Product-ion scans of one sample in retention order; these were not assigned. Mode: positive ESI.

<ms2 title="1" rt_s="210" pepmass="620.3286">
<mz>136.077 169.135 183.150 197.130 211.146 289.944 310.213 311.126 331.955 351.961 393.972 413.978 415.974 455.988 457.984 475.995 477.989 521.263 540.006 541.012 558.016 620.328</mz>
<height>42 70 112 161 85 54 45 102 89 72 207 119 125 184 58 230 346 65 1000 111 307 95</height>
</ms2>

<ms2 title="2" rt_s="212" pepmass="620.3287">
<mz>183.152 269.936 287.949 289.944 290.929 311.947 331.955 333.951 351.961 352.945 353.957 393.971 395.967 413.978 415.972 455.989 457.982 475.994 477.990 540.006 541.007 558.017</mz>
<height>40 43 37 52 39 35 101 34 78 35 46 223 36 126 131 193 63 216 363 1000 107 318</height>
</ms2>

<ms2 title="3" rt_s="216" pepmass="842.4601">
<mz>183.150 211.146 270.111 285.158 287.136 326.174 398.168 400.218 469.240 494.225 497.237 511.250 512.256 582.325 593.294 610.321 611.323 695.409 723.403 724.406 729.378 842.460</mz>
<height>33 31 32 32 36 34 119 41 29 28 95 157 37 112 35 286 113 34 173 81 55 1000</height>
</ms2>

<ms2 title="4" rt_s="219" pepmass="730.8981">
<mz>70.065 116.071 141.103 169.098 183.152 211.144 213.125 214.128 240.137 266.149 311.126 337.187 381.215 408.226 484.243 485.243 505.278 506.295 521.263 576.313 585.290 673.368</mz>
<height>77 40 66 133 45 64 1000 95 45 73 70 225 63 66 64 39 115 42 76 77 37 58</height>
</ms2>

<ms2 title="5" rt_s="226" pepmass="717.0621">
<mz>70.067 129.103 141.104 169.099 170.101 222.121 229.117 240.134 247.131 266.151 309.191 337.190 338.192 408.224 505.277 534.803 553.298 576.319 673.370 702.891 709.389 717.063</mz>
<height>116 110 494 1000 154 82 77 444 129 279 157 433 177 204 182 233 109 97 100 120 127 206</height>
</ms2>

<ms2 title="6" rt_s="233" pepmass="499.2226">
<mz>70.066 86.098 100.023 129.103 146.030 156.050 169.134 183.150 197.076 197.131 199.093 211.143 213.126 225.069 226.158 227.104 229.155 243.080 244.086 245.114 271.075 326.209</mz>
<height>219 58 95 172 139 524 66 70 167 63 139 53 57 89 108 82 296 1000 137 67 198 173</height>
</ms2>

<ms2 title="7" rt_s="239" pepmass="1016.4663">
<mz>120.081 217.133 218.145 245.128 310.138 312.149 328.160 381.218 457.215 458.218 528.283 556.278 557.290 560.266 613.296 639.311 772.357 866.407 869.398 870.402 884.427 1016.463</mz>
<height>55 51 32 115 43 29 31 32 75 48 32 140 32 31 45 33 43 30 143 67 37 1000</height>
</ms2>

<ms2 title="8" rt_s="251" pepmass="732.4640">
<mz>70.067 169.136 197.128 209.079 211.145 213.125 214.130 217.134 294.185 308.197 379.278 393.285 407.266 408.277 421.281 422.289 492.359 520.351 521.349 622.027 633.396 732.460</mz>
<height>68 116 214 65 84 520 59 65 94 98 63 106 222 76 306 106 292 1000 244 173 67 114</height>
</ms2>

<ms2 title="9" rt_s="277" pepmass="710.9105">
<mz>86.097 110.072 129.103 197.092 200.139 215.104 228.134 242.188 244.096 252.111 282.185 357.177 496.285 531.800 532.299 588.822 589.325 645.366 645.865 699.365 702.398 710.909</mz>
<height>179 811 584 172 383 813 183 211 157 310 149 254 398 485 236 488 395 217 194 210 210 1000</height>
</ms2>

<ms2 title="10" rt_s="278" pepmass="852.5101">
<mz>70.065 86.098 110.072 129.102 209.083 211.105 233.118 257.132 414.208 420.721 849.415 852.510</mz>
<height>11 19 11 15 10 15 11 13 11 10 12 1000</height>
</ms2>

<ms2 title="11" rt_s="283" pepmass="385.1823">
<mz>97.065 107.088 120.082 121.087 123.081 131.003 137.059 139.010 140.071 148.076 151.024 163.076 166.088 175.033 178.070 181.085 183.066 192.103 197.083 237.111 311.143 383.175</mz>
<height>81 55 1000 60 106 59 63 59 51 61 75 61 126 67 57 57 59 378 74 63 77 65</height>
</ms2>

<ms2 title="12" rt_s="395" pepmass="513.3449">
<mz>99.043 110.073 111.078 123.042 123.082 137.058 139.074 153.090 156.078 157.081 164.082 179.067 179.108 181.111 192.076 210.091 227.114 237.110 267.118 279.127 358.274 513.343</mz>
<height>36 549 40 98 112 70 39 49 1000 120 92 39 36 54 37 124 166 68 40 37 109 177</height>
</ms2>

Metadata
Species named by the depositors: Homo sapiens
Instrument: maXis
Extract: ethanol
Material: pork.salami
Method: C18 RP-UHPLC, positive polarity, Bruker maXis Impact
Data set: CIAO C18-LC-MS/MS Positive Polarity
MassIVE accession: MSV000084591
